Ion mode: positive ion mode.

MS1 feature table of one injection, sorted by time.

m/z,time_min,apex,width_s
207.015,15.32,1.3e1,7
648.636,15.33,5.6e1,7
588.537,15.33,5.2e1,6
539.530,15.33,3.9e1,3
537.513,15.33,3.9e1,5
511.497,15.33,3.1e1,4
453.783,15.33,2.6e1,7
573.515,15.33,2.5e1,7
286.905,15.33,1.1e1,4
608.598,15.34,6.6e1,20
506.463,15.34,5.3e1,20
482.466,15.34,4.9e1,15
589.532,15.34,3.8e1,6
124.962,15.34,1.8e1,14
718.684,15.34,1.4e1,4
545.479,15.34,1.3e1,5
145.954,15.35,5.6e1,22
142.990,15.35,4.4e1,14
591.565,15.35,3.6e1,3
511.505,15.35,3.5e1,10
702.669,15.35,2.8e1,5
514.530,15.35,2.2e1,3
579.555,15.36,3.8e1,6
480.445,15.36,3.2e1,6
143.065,15.36,2.4e1,4
570.474,15.36,2.3e1,4
110.018,15.36,2.2e1,16
117.955,15.36,2.2e1,3
673.636,15.36,2.1e1,4
456.451,15.36,2.0e1,4
454.420,15.36,2.0e1,5
692.710,15.36,1.8e1,5
156.989,15.36,1.8e1,8
494.464,15.37,5.6e1,32
546.495,15.37,5.5e1,10
532.486,15.37,4.5e1,7
660.640,15.37,4.5e1,3
549.515,15.37,3.8e1,7
527.527,15.37,3.1e1,11
605.578,15.37,2.8e1,4
490.425,15.37,1.7e1,5
787.435,15.37,1.3e1,5
427.301,15.37,5.6e1,6
624.625,15.37,5.5e1,7
115.962,15.37,4.9e1,13
664.660,15.37,4.4e1,13
644.606,15.37,3.9e1,15
539.538,15.37,3.8e1,5
553.546,15.37,3.7e1,7
575.530,15.37,3.0e1,2
521.483,15.37,2.8e1,5
583.590,15.37,2.6e1,10
626.542,15.37,1.9e1,4
698.631,15.37,1.7e1,4
728.688,15.37,1.6e1,3
632.601,15.38,6.1e1,26
523.489,15.38,3.7e1,6
559.500,15.38,1.7e1,7
650.659,15.39,4.7e1,4
642.587,15.39,3.0e1,8
146.978,15.39,2.9e1,6
468.441,15.39,2.9e1,3
675.658,15.39,2.1e1,5
493.453,15.39,1.8e1,8
607.594,15.40,3.0e1,3
570.486,15.40,2.4e1,6
634.621,15.41,6.6e1,8
622.615,15.41,6.5e1,13
157.083,15.41,5.2e1,28
498.501,15.41,4.3e1,5
609.605,15.41,3.2e1,4
704.674,15.41,2.7e1,5
513.522,15.41,2.5e1,6
544.479,15.41,2.4e1,3
716.703,15.41,1.9e1,7
486.494,15.41,1.6e1,9
602.554,15.42,6.3e1,7
676.668,15.42,5.0e1,6
547.487,15.42,4.3e1,5
114.011,15.42,2.4e1,9
765.456,15.42,4.6e1,5
700.662,15.42,2.2e1,6
519.463,15.42,2.2e1,7
113.512,15.42,1.3e1,5
518.468,15.43,3.5e1,5
675.644,15.43,2.3e1,5
687.659,15.43,2.3e1,6
245.879,15.43,2.0e1,5
496.476,15.44,6.1e1,7
616.570,15.44,5.4e1,11
631.592,15.44,2.7e1,4
647.621,15.44,2.5e1,4
478.430,15.44,2.2e1,6
545.492,15.44,1.9e1,4
760.553,15.44,1.6e1,6
525.512,15.45,4.2e1,12
586.526,15.45,3.9e1,4
661.636,15.45,3.3e1,5
690.656,15.45,2.7e1,6
124.963,15.45,1.5e1,7
458.469,15.45,1.5e1,5
618.589,15.46,6.0e1,17
662.643,15.46,5.0e1,5
523.509,15.46,3.6e1,6
492.451,15.46,3.1e1,10
137.964,15.46,1.6e1,11
113.963,15.46,1.4e1,8
487.351,15.46,1.3e1,3
385.289,15.46,1.0e1,4
383.277,15.47,5.3e1,8
600.535,15.47,4.7e1,8
563.534,15.47,4.2e1,7
730.695,15.47,1.3e1,4
669.601,15.47,1.2e1,4
582.589,15.48,6.1e1,7
560.512,15.48,5.8e1,10
186.978,15.48,5.8e1,23
674.643,15.48,3.8e1,6
649.643,15.48,3.4e1,6
556.573,15.48,3.1e1,9
497.481,15.48,2.8e1,10
611.627,15.48,2.8e1,7
659.628,15.48,2.1e1,7
645.582,15.48,1.8e1,4
532.476,15.48,4.7e1,4
605.573,15.48,4.2e1,7
541.540,15.48,3.7e1,7
688.662,15.48,3.6e1,5
642.598,15.48,3.5e1,5
703.691,15.48,1.5e1,8
546.492,15.49,5.3e1,9
690.670,15.49,3.5e1,5
603.546,15.49,3.2e1,5
100.955,15.49,2.7e1,7
663.648,15.49,2.6e1,10
573.524,15.49,2.6e1,5
101.963,15.49,1.8e1,9
125.971,15.49,1.1e1,5
145.957,15.50,5.1e1,5
577.541,15.50,4.8e1,5
589.538,15.50,4.2e1,3
678.679,15.50,4.0e1,6
456.455,15.50,2.1e1,8
629.569,15.50,2.0e1,4
579.556,15.51,5.8e1,7
498.489,15.51,4.9e1,6
514.536,15.51,3.0e1,3
766.456,15.51,1.9e1,4
648.634,15.52,5.4e1,5
506.459,15.52,3.9e1,6
654.598,15.52,2.9e1,3
504.452,15.52,2.6e1,5
533.478,15.52,2.1e1,4
696.625,15.52,1.8e1,2
732.702,15.52,1.6e1,4
539.529,15.53,5.3e1,12
593.579,15.53,5.2e1,18
494.466,15.53,5.1e1,7
652.653,15.53,4.2e1,8
470.461,15.53,2.9e1,7
146.978,15.53,2.9e1,4
675.663,15.53,2.8e1,6
496.481,15.53,6.2e1,15
457.321,15.53,3.1e1,3
787.455,15.53,2.0e1,3
699.655,15.53,2.0e1,4
585.515,15.53,1.9e1,5
502.426,15.53,1.5e1,4
630.587,15.54,5.3e1,11
674.644,15.54,4.8e1,6
482.468,15.54,4.7e1,20
614.564,15.54,4.6e1,9
686.641,15.54,3.1e1,5
117.960,15.54,1.9e1,8
610.613,15.55,5.7e1,11
652.666,15.55,4.3e1,13
226.949,15.55,3.6e1,6
642.590,15.55,3.3e1,3
142.986,15.55,3.2e1,5
704.700,15.55,2.9e1,9
487.356,15.55,1.3e1,3
577.547,15.56,4.9e1,9
537.509,15.56,4.3e1,12
658.616,15.56,4.3e1,5
223.988,15.56,3.9e1,8
700.668,15.56,3.1e1,4
527.525,15.56,2.9e1,3
682.629,15.56,2.1e1,5
531.465,15.56,1.2e1,4
482.459,15.57,4.7e1,6
619.598,15.57,3.9e1,4
497.491,15.57,2.7e1,9
718.720,15.57,2.2e1,5
641.563,15.57,1.6e1,6
703.721,15.57,1.2e1,3
638.639,15.58,6.2e1,6
520.486,15.58,6.2e1,6
624.645,15.58,5.9e1,3
650.638,15.58,5.3e1,4
506.468,15.58,4.3e1,6
